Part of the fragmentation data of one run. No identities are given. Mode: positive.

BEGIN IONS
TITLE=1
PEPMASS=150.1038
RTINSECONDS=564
150.102 100
110.070 30
116.973 22
80.950 22
82.945 22
END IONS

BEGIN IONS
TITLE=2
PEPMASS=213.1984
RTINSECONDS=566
170.095 100
167.058 80
195.044 78
140.045 77
119.062 74
170.133 64
199.130 58
195.122 57
213.200 54
96.072 51
END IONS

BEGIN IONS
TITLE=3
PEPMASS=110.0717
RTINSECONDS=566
110.069 100
97.004 23
101.077 6
END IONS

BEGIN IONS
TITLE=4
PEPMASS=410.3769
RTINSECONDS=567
410.380 100
348.328 35
216.925 24
226.948 21
376.328 19
97.066 18
379.874 17
366.337 17
408.352 17
139.113 16
END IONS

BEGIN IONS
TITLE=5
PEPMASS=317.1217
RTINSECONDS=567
317.126 100
181.116 32
237.178 28
80.949 28
184.889 26
213.115 25
83.083 24
259.118 23
269.862 22
238.110 19
END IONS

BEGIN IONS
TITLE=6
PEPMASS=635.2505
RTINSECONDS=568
635.253 100
165.126 23
89.058 23
430.918 22
520.255 21
633.151 21
563.221 21
416.271 20
498.054 20
156.989 19
END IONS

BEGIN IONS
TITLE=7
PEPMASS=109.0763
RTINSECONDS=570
109.076 100
91.739 16
106.503 1
END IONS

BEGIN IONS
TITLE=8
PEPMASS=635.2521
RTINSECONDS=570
226.957 100
216.927 75
362.927 75
633.411 75
90.975 72
549.231 70
162.911 66
633.326 64
430.916 61
225.023 59
END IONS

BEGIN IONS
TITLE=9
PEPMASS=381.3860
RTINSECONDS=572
381.388 100
123.122 32
269.265 28
338.344 28
339.355 27
310.285 27
364.323 26
322.360 26
379.297 26
243.946 25
END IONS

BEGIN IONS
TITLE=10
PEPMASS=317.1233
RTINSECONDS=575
317.123 100
199.110 44
184.892 37
275.205 33
186.884 32
276.139 29
199.147 28
258.849 26
158.961 25
283.024 22
END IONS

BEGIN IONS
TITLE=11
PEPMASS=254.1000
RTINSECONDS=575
172.096 100
239.152 45
221.263 38
106.067 31
97.096 26
141.099 26
129.099 23
252.150 18
195.066 17
214.132 14
END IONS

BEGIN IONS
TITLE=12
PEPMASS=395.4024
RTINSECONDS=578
395.404 100
393.403 38
226.954 37
393.214 30
350.353 29
195.122 28
306.312 26
393.361 24
280.298 23
158.964 23
END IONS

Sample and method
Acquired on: maXis
This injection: method: C18 reversed-phase, positive mode, maXis; run type: blank
Dataset: Skin of the Hadza - C18-LC-MS/MS Positive Polarity
Repository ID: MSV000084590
